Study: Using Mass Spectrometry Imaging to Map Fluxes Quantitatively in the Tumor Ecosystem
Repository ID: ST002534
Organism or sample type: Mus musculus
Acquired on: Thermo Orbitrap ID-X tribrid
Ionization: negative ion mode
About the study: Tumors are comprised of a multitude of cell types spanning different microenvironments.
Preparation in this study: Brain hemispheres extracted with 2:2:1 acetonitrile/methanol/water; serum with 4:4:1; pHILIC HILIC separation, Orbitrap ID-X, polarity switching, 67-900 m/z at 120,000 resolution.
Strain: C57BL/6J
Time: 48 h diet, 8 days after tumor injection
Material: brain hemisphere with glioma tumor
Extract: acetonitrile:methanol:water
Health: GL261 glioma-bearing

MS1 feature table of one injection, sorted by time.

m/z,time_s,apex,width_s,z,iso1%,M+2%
102.020,911,2.1e3,59,-,-,-
172.958,913,3.1e3,32,-,-,-
216.922,913,2.6e3,12,-,-,-
97.041,913,2.1e3,18,-,-,-
87.045,913,1.9e3,10,-,-,-
87.009,915,6.5e3,16,-,-,-
93.019,915,6.3e3,12,-,-,-
396.861,915,5.0e3,118,-,-,-
124.040,915,2.9e3,22,-,-,-
120.972,915,2.7e3,8,-,-,-
200.953,915,2.4e3,12,-,-,-
115.040,915,2.3e3,30,-,-,-
160.949,915,2.2e3,12,-,-,-
116.035,915,2.2e3,59,-,-,-
88.988,915,2.0e3,22,-,-,-
113.036,915,1.8e3,16,-,-,-
94.001,917,2.0e3,26,-,-,-
116.964,917,1.8e3,22,-,-,-
172.970,921,2.4e3,63,-,-,-
94.993,923,2.9e4,8,-,-,-
91.040,923,4.7e3,26,-,-,-
107.934,923,4.0e3,8,-,-,-
97.041,923,1.9e3,20,-,-,-
76.970,924,3.1e4,47,-,-,-
94.991,926,5.0e3,12,-,-,-
160.949,926,2.0e3,33,-,-,-
94.993,928,3.2e4,16,-,-,-
92.034,928,3.0e4,30,-,-,-
176.961,928,6.7e3,18,-,-,-
116.928,928,6.4e3,8,-,-,-
93.019,928,6.0e3,16,-,-,-
91.031,928,5.3e3,14,-,-,-
173.496,928,5.1e3,12,-,-,-
166.957,928,2.4e3,28,-,-,-
114.936,928,2.4e3,16,-,-,-
166.054,930,7.8e3,22,-,-,-
90.971,930,5.7e3,14,-,-,-
75.962,930,4.0e3,47,-,-,-
121.029,930,3.8e3,161,-,-,-
154.960,930,3.4e3,53,-,-,-
118.009,930,2.6e3,18,-,-,-
116.959,930,2.1e3,18,-,-,-
179.056,930,2.1e3,33,-,-,-
87.009,932,7.4e3,8,-,-,-
157.949,932,3.3e3,8,-,-,-
87.045,932,2.2e3,32,-,-,-
93.009,932,1.9e3,24,-,-,-
75.009,934,3.5e3,39,-,-,-
135.045,934,2.5e3,24,-,-,-
191.020,936,1.1e4,24,-,-,-
158.950,936,3.5e3,22,-,-,-
350.914,936,2.9e3,20,-,-,-
550.831,936,1.8e3,28,-,-,-
166.054,938,7.2e3,8,-,-,-
124.040,938,2.5e3,10,-,-,-
121.029,938,2.2e3,8,-,-,-
351.924,938,2.1e3,20,-,-,-
115.040,938,2.0e3,8,-,-,-
200.953,938,2.0e3,18,-,-,-
87.003,938,1.8e3,43,-,-,-
74.025,940,2.4e3,14,-,-,-
236.920,940,2.1e3,71,-,-,-
91.040,942,4.9e3,20,-,-,-
102.056,942,3.2e3,34,-,-,-
116.035,942,2.1e3,6,-,-,-
116.959,942,2.0e3,14,-,-,-
216.922,942,1.8e3,10,-,-,-
117.929,944,3.9e3,8,-,-,-
89.024,948,1.2e4,22,-,-,-
91.031,950,5.8e3,10,-,-,-
91.021,954,2.4e4,14,-,-,-
144.975,954,6.8e3,49,-,-,-
114.936,954,3.7e3,16,-,-,-
87.003,954,2.7e3,16,-,-,-
154.947,956,5.2e3,14,-,-,-
